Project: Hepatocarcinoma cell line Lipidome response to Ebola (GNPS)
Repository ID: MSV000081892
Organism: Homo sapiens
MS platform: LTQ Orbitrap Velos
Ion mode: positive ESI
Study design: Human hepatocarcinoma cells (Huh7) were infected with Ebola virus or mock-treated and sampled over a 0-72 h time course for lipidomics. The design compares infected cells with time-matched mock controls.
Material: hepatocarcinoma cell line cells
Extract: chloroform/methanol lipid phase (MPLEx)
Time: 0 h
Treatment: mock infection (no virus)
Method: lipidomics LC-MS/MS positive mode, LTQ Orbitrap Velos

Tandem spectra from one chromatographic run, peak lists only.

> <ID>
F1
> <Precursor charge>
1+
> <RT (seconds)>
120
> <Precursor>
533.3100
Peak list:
123.159(113)
169.047(105)
195.157(119)
255.149(94)
270.997(96)
288.992(78)
301.357(79)
303.169(111)
305.149(110)
311.183(88)
329.092(111)
331.061(101)
347.184(76)
360.241(95)
369.199(105)
401.238(98)
403.187(365)
413.177(268)
417.434(77)
429.336(143)
433.337(79)
435.164(131)
445.212(154)
457.317(99)
459.263(259)
471.316(130)
473.244(316)
475.167(283)
489.423(133)
498.335(328)
514.442(148)
515.312(1000)
516.285(578)
521.300(136)
524.779(764)
525.447(79)

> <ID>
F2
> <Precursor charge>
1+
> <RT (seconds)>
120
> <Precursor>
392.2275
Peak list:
97.079(214)
99.078(273)
101.052(75)
109.118(155)
111.137(116)
113.090(451)
115.063(100)
123.144(159)
125.116(109)
127.127(66)
135.058(55)
139.131(63)
141.065(108)
149.080(138)
155.116(86)
157.147(354)
167.212(57)
169.191(109)
171.127(118)
204.156(72)
219.170(91)
229.184(59)
262.200(124)
280.295(94)
285.289(55)
301.225(60)
329.355(154)
332.277(177)
334.267(105)
341.091(131)
346.270(158)
347.292(73)
357.204(374)
373.345(196)
374.313(1000)
375.184(973)

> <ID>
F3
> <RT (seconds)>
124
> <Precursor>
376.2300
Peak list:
97.103(145)
99.065(415)
101.101(47)
109.145(69)
111.094(61)
113.126(127)
115.055(75)
123.093(81)
125.094(56)
127.026(48)
139.154(41)
141.080(42)
157.028(513)
169.152(94)
171.116(73)
181.171(42)
229.095(48)
241.199(47)
246.151(57)
299.189(87)
301.240(47)
325.239(51)
341.157(423)
357.419(61)
359.191(1000)

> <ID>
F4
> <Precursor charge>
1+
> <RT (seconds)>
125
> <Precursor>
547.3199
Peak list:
125.108(75)
181.039(81)
193.090(75)
194.935(82)
211.084(81)
226.967(81)
269.199(97)
301.096(80)
303.244(116)
311.211(120)
313.284(94)
343.132(81)
345.335(83)
359.227(90)
361.226(85)
371.181(121)
373.249(90)
417.187(728)
427.190(161)
443.331(119)
449.285(184)
453.090(149)
459.315(123)
470.135(158)
471.382(97)
485.455(126)
487.254(190)
489.394(211)
501.257(90)
503.404(159)
511.398(96)
512.220(294)
515.331(94)
528.644(266)
529.348(1000)
530.288(640)

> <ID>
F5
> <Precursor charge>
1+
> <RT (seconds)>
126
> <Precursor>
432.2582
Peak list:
113.099(57)
123.098(79)
141.080(61)
158.198(45)
171.117(52)
191.053(43)
195.012(40)
279.222(71)
289.173(70)
302.096(42)
303.206(80)
312.192(52)
313.251(62)
319.322(79)
333.221(82)
335.089(119)
345.298(43)
356.343(53)
357.299(52)
370.299(41)
373.235(143)
375.301(132)
382.379(67)
387.356(117)
389.110(45)
397.281(85)
398.258(105)
405.417(61)
415.336(853)
416.244(1000)
425.002(47)

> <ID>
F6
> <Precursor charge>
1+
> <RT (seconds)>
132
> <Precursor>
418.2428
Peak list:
97.086(45)
99.084(46)
113.125(45)
123.137(158)
137.070(51)
165.187(45)
169.168(42)
215.140(51)
233.227(55)
251.180(50)
265.205(44)
271.120(59)
275.178(105)
289.357(56)
291.195(43)
293.303(52)
299.167(63)
319.215(82)
321.292(45)
331.225(58)
342.229(53)
344.206(44)
345.177(83)
357.249(50)
359.298(154)
361.352(72)
373.171(123)
375.344(98)
377.326(87)
383.306(138)
384.233(91)
401.255(1000)
402.192(645)
403.017(44)

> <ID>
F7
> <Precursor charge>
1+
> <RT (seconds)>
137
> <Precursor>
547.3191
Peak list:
123.042(73)
169.081(76)
245.251(72)
251.194(67)
267.096(58)
269.054(62)
273.192(54)
283.226(60)
325.118(55)
327.006(85)
341.255(53)
343.209(59)
355.247(63)
357.108(86)
416.329(70)
417.253(345)
427.098(94)
447.333(77)
449.225(69)
459.344(140)
470.214(77)
471.389(81)
473.341(61)
485.358(81)
487.354(192)
489.351(119)
494.325(54)
502.359(64)
503.341(162)
511.316(177)
512.222(182)
513.149(89)
515.156(69)
529.252(1000)
530.274(464)
538.848(59)

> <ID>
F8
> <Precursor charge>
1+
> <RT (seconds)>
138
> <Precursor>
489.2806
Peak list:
123.063(41)
211.214(62)
235.035(43)
243.281(67)
269.169(49)
271.193(53)
281.067(48)
283.093(66)
341.309(71)
357.342(77)
359.317(140)
369.252(88)
377.321(41)
385.209(68)
389.374(41)
401.258(97)
402.436(57)
411.352(48)
412.311(56)
415.392(61)
425.420(66)
431.384(145)
433.305(63)
435.442(50)
443.375(98)
444.353(41)
445.378(113)
453.317(138)
454.346(142)
457.376(63)
470.395(142)
471.318(1000)
472.304(567)
480.861(677)

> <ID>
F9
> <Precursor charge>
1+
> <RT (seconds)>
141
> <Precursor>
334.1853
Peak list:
85.118(50)
97.107(227)
99.130(154)
101.065(252)
109.107(144)
111.076(104)
113.098(192)
115.075(168)
123.111(219)
124.988(67)
127.009(80)
138.124(45)
141.141(133)
149.130(166)
155.182(88)
157.158(197)
159.115(52)
167.046(104)
169.168(260)
171.136(275)
180.201(72)
181.227(64)
187.160(62)
204.159(150)
215.233(58)
257.199(43)
274.232(177)
276.283(92)
288.209(63)
289.318(41)
290.271(89)
299.154(128)
315.311(95)
316.244(779)
317.175(1000)
318.006(42)

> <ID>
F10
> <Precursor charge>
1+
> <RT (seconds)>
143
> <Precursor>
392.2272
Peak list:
97.111(155)
99.022(221)
101.138(89)
109.107(65)
111.080(124)
113.081(227)
123.143(101)
125.134(89)
127.136(70)
139.105(47)
149.149(96)
153.094(46)
157.162(213)
167.100(57)
169.156(66)
245.045(62)
261.174(64)
262.194(128)
280.187(63)
295.160(61)
314.173(46)
320.317(1000)
329.274(120)
332.334(93)
334.207(68)
337.070(750)
341.259(154)
346.368(83)
348.345(259)
356.134(112)
357.272(331)
364.366(46)
373.409(228)
374.265(766)
375.188(780)
384.275(65)

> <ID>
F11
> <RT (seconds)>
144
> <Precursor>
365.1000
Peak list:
203.161(89)
251.116(58)
277.201(74)
301.354(44)
305.148(167)
307.269(96)
319.303(123)
323.360(40)
347.302(1000)

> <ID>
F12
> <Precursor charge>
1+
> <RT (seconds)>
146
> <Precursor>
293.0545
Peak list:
197.041(360)
215.041(1000)
243.011(160)
257.236(64)
260.995(917)
275.014(828)

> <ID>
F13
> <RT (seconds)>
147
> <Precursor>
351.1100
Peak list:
123.132(67)
181.080(41)
193.155(52)
291.208(125)
293.152(120)
305.201(114)
315.295(107)
332.257(63)
333.210(1000)

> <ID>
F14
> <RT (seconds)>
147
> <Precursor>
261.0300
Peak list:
165.065(42)
183.071(947)
229.012(1000)
243.180(149)

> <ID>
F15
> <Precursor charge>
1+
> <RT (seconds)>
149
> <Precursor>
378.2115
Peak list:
91.100(102)
97.024(663)
99.139(986)
100.116(87)
101.046(251)
109.114(179)
110.957(483)
113.131(422)
115.027(619)
121.134(91)
123.144(249)
125.059(108)
137.129(109)
139.155(129)
141.128(238)
143.119(63)
153.177(88)
155.158(88)
157.144(399)
167.167(69)
169.127(72)
181.203(110)
195.223(68)
227.187(132)
231.245(266)
248.182(414)
260.988(94)
287.230(88)
316.214(64)
327.279(78)
332.217(62)
342.322(77)
343.201(182)
359.393(192)
360.254(1000)
361.257(706)

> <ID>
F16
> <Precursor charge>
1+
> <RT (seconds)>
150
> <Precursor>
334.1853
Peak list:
81.070(50)
97.133(338)
99.126(199)
101.108(209)
109.100(219)
111.123(111)
113.086(158)
115.155(211)
123.035(186)
124.900(72)
127.091(52)
131.120(69)
139.045(69)
141.151(116)
143.048(50)
149.102(98)
154.884(68)
157.124(130)
163.193(58)
167.109(110)
169.144(266)
171.176(201)
172.202(51)
204.171(106)
215.128(74)
225.173(48)
243.169(49)
274.264(156)
288.126(94)
298.193(64)
299.188(87)
304.269(41)
316.190(572)
317.170(1000)

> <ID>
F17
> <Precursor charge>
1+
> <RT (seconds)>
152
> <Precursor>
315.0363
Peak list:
101.131(41)
153.090(44)
181.131(56)
187.138(62)
189.056(41)
209.202(81)
219.104(68)
227.157(41)
241.272(52)
255.242(143)
257.197(75)
269.203(182)
273.184(62)
279.204(56)
282.992(1000)
287.296(63)
296.247(149)
297.217(649)
298.205(155)

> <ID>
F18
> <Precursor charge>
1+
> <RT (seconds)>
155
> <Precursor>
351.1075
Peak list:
123.143(205)
137.135(78)
151.132(66)
153.192(53)
163.208(53)
165.191(98)
167.100(51)
181.123(110)
189.203(46)
193.141(64)
194.151(52)
209.199(79)
219.170(66)
221.178(84)
223.254(72)
225.097(96)
233.218(58)
235.233(60)
237.196(229)
239.245(61)
247.191(60)
249.238(61)
251.223(132)
277.290(95)
279.191(59)
287.294(45)
291.270(419)
293.097(306)
305.229(241)
307.224(52)
315.290(150)
318.982(89)
321.270(66)
323.288(89)
333.279(1000)
334.330(46)

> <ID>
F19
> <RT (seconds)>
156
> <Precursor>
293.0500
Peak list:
123.043(65)
179.103(53)
193.159(42)
197.081(407)
205.163(50)
215.098(890)
233.153(93)
235.201(90)
243.066(146)
247.182(43)
251.237(61)
257.193(117)
261.035(896)
275.072(1000)
275.902(56)

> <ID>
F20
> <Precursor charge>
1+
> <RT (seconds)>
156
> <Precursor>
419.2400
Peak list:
99.116(70)
113.095(76)
123.058(137)
127.121(51)
137.026(47)
139.105(47)
149.079(53)
163.151(49)
175.118(53)
233.156(71)
237.233(59)
275.248(80)
289.124(184)
291.295(85)
299.340(58)
305.221(76)
319.317(93)
321.299(69)
328.736(54)
331.238(204)
343.098(54)
345.167(125)
347.183(60)
359.124(350)
361.259(208)
363.232(65)
365.303(65)
373.301(131)
375.344(61)
377.081(81)
383.310(113)
384.277(146)
387.254(77)
391.397(59)
401.274(1000)
402.201(510)

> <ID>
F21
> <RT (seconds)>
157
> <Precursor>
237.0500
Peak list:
109.053(79)
113.067(43)
123.133(64)
149.144(40)
177.227(186)
179.132(223)
191.230(88)
195.111(59)
205.126(67)
209.145(42)
219.155(1000)

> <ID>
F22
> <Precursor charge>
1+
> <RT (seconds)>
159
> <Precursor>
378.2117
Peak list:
95.100(231)
99.091(808)
101.022(589)
111.123(400)
112.999(698)
114.141(98)
115.034(796)
121.059(112)
123.153(397)
125.128(120)
139.117(138)
141.126(440)
142.149(179)
151.182(236)
155.088(177)
157.186(530)
159.083(106)
181.117(162)
183.021(107)
207.181(126)
219.122(103)
231.167(119)
248.113(531)
264.315(105)
289.283(297)
290.205(282)
300.784(135)
304.256(106)
311.291(200)
318.182(369)
320.183(116)
343.407(119)
359.390(302)
360.296(1000)
361.211(667)
369.225(212)

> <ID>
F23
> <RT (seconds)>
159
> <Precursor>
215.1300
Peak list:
83.066(138)
97.086(161)
101.115(228)
119.122(1000)
153.048(48)
155.038(43)
159.136(44)
165.025(107)
169.199(94)
171.146(42)
173.209(54)
179.184(61)
187.213(48)
195.206(59)
197.191(169)

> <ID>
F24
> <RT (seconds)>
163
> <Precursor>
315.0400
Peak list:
118.987(24)
128.953(6)
164.929(6)
181.083(6)
183.063(7)
187.075(6)
189.029(13)
215.089(5)
219.039(45)
233.040(9)
237.050(6)
283.011(108)
315.037(1000)

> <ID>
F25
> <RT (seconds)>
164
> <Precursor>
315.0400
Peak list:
166.112(41)
169.119(41)
181.036(95)
182.122(53)
187.202(170)
195.233(103)
198.895(41)
203.121(79)
211.162(74)
213.098(49)
215.260(171)
217.166(64)
218.933(52)
227.218(95)
233.189(197)
237.169(53)
239.230(45)
241.154(82)
249.190(53)
253.233(76)
255.114(300)
257.097(58)
269.287(314)
271.151(116)
278.255(47)
279.230(120)
283.178(522)
287.160(63)
296.317(112)
297.130(1000)
298.274(238)

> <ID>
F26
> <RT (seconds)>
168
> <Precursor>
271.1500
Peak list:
113.128(116)
123.095(106)
125.157(104)
137.083(166)
139.003(115)
155.174(147)
165.052(72)
167.097(40)
171.100(1000)
181.112(78)
183.135(105)
189.091(122)
193.224(61)
197.148(331)
198.181(41)
207.070(67)
211.086(211)
213.156(99)
217.060(48)
225.147(368)
229.145(113)
235.212(189)
237.218(44)
239.231(119)
253.082(702)
254.119(83)

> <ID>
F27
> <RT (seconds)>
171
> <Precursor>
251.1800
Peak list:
58.939(340)
117.095(1000)
123.084(68)
135.096(143)
175.138(899)
191.241(69)
193.151(218)
205.131(41)
209.124(102)
215.246(50)
233.137(474)

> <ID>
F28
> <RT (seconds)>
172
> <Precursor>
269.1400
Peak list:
123.096(214)
127.131(47)
137.172(82)
139.084(52)
153.142(49)
155.106(56)
165.129(54)
169.156(277)
181.067(328)
187.032(438)
191.098(49)
195.108(82)
197.114(63)
209.160(245)
211.164(86)
223.165(205)
233.157(234)
237.229(63)
241.179(44)
251.141(1000)

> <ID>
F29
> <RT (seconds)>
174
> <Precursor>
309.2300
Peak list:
59.003(123)
115.083(57)
117.069(899)
123.060(58)
175.127(1000)
179.076(50)
193.118(360)
233.195(399)
249.110(103)
251.164(422)
263.258(53)
273.291(52)
291.164(365)

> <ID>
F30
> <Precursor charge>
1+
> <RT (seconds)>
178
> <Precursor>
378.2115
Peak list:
95.132(359)
99.107(851)
100.125(106)
109.128(220)
111.084(389)
113.027(558)
115.137(610)
117.150(109)
123.042(479)
131.147(95)
141.137(425)
153.142(125)
155.204(198)
157.087(866)
187.095(117)
191.176(116)
195.101(117)
197.122(126)
203.026(133)
243.278(135)
248.156(659)
257.004(92)
263.966(95)
279.184(179)
300.230(92)
314.292(141)
317.284(103)
320.398(110)
333.148(114)
334.351(152)
341.424(130)
343.080(368)
359.323(180)
360.270(1000)
361.131(889)
361.854(114)
